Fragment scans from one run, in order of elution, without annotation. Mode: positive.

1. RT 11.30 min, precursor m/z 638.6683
635.805	15
634.316	11
296.371	11
283.316	14
282.346	14
282.302	29
265.297	21
264.292	100
252.288	26
154.062	11

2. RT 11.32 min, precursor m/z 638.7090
362.353	11
312.344	10
283.318	23
282.322	29
265.309	30
264.308	100
252.303	26
211.232	11
135.136	12
109.115	10

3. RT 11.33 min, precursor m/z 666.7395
664.672	12
631.722	12
630.716	13
517.547	20
512.658	12
511.650	12
282.318	21
264.309	100
252.306	24
132.121	12

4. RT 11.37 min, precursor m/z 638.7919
635.913	100
482.656	53
398.476	48
283.354	87
259.191	51
247.306	51
192.193	47
135.159	56
132.152	48
121.160	53

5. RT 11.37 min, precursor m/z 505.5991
503.673	91
503.544	100
444.481	78
417.485	77
260.268	81
223.192	99
210.176	80
191.125	82
171.185	78
150.175	92

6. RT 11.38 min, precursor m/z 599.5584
599.559	100
597.712	14
596.724	12
520.075	11
459.514	11
347.241	10
312.348	15
311.342	31
268.331	10
265.314	14

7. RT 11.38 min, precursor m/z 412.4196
412.421	100
410.496	27
410.388	14
397.432	12
329.868	12
257.294	11
205.223	13
165.186	12
158.177	34
101.081	12

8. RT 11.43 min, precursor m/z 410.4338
410.430	54
335.282	14
270.271	14
180.183	15
158.153	100
130.166	16
125.132	15
123.079	16
96.083	17
94.061	16

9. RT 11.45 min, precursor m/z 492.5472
492.548	100
490.542	25
490.314	13
489.522	17
387.451	12
338.709	12
282.307	20
242.279	18
123.115	12
113.093	18

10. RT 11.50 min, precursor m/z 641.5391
641.534	66
574.549	29
482.558	31
283.277	37
266.280	22
265.324	22
265.281	20
264.280	100
252.279	39
109.106	26

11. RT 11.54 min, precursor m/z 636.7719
634.867	31
634.749	18
634.665	15
602.653	13
601.681	15
520.699	14
282.347	31
265.330	46
264.330	100
262.318	13

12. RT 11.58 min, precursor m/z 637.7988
635.882	41
635.761	30
619.798	29
483.650	28
338.370	38
283.342	45
282.345	100
250.313	31
247.311	42
134.127	27

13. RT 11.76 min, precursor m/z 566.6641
566.660	18
520.625	19
510.606	16
492.579	17
311.315	29
284.321	20
283.348	39
282.338	100
268.322	31
265.293	16

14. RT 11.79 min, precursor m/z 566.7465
566.753	75
564.771	50
563.729	57
520.699	89
510.660	61
311.363	100
296.365	45
282.337	65
264.326	93
257.208	72

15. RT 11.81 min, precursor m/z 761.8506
761.846	31
759.814	78
757.793	13
503.559	14
483.670	19
482.675	29
466.679	15
184.128	100
166.142	14
125.126	13

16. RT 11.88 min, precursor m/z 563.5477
326.324	17
308.291	51
307.309	24
299.301	20
283.287	26
282.313	28
282.276	100
264.266	72
252.263	19
111.087	24

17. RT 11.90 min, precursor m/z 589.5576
587.537	6
587.477	7
586.532	7
543.505	6
326.322	22
325.320	51
309.293	17
308.293	100
307.310	22
307.204	7

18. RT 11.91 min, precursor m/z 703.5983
701.611	30
701.559	31
700.605	13
585.552	14
466.555	15
344.159	13
231.169	15
184.072	100
177.104	14
125.085	14

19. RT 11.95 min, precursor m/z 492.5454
492.546	100
323.149	9
286.294	7
270.276	10
268.292	10
256.268	7
226.248	10
170.150	7
153.130	7
97.096	7

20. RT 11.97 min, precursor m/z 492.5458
492.547	100
489.291	8
425.470	6
366.712	6
350.366	6
279.119	8
278.280	7
254.287	7
240.259	6
111.118	6

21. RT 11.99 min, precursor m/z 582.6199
582.615	100
580.607	17
522.636	16
492.584	20
316.342	18
312.315	20
311.314	44
298.325	42
282.334	62
254.302	37

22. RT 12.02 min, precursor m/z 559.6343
559.634	100
557.673	26
556.778	17
325.385	17
308.364	33
299.372	20
287.254	16
282.336	15
183.094	14
139.065	14

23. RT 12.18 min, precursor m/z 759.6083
759.611	48
510.570	11
253.079	13
232.071	12
185.087	12
184.079	100
167.076	12
125.137	11
125.097	14
120.976	12

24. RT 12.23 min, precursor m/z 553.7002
551.718	41
550.711	78
527.302	34
510.650	100
454.107	37
301.168	37
267.208	37
265.320	43
124.110	36
105.019	43

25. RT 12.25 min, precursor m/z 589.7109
589.719	11
587.674	10
400.475	9
336.405	9
325.400	79
310.388	20
309.372	34
308.369	100
307.385	46
306.353	14

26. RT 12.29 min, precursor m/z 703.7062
703.703	67
701.673	53
700.799	21
480.928	18
321.386	23
235.182	20
209.148	19
194.125	18
185.097	36
184.097	100

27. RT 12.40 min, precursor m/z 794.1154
791.899	18
790.946	23
789.874	22
510.727	24
509.718	49
508.714	100
480.703	18
288.285	38
286.276	16
211.170	19

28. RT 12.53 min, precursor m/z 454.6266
445.079	77
434.208	77
433.131	80
365.707	83
349.936	80
258.869	82
252.796	100
225.208	80
203.904	97
189.049	86

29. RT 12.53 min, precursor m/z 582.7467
582.750	50
563.738	28
562.746	23
539.737	21
522.747	20
521.735	42
520.742	28
492.684	26
311.381	100
124.123	25

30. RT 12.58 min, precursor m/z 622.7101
620.700	31
520.669	28
311.341	15
265.314	25
264.310	100
252.302	30
247.284	17
177.135	14
151.010	18
109.114	16

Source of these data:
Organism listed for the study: Pseudomonas aeruginosa group
Acquired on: maXis
Setting: pH 7
Material: sputum culture in artificial CF medium
Title: WinCF pH Experiments
MassIVE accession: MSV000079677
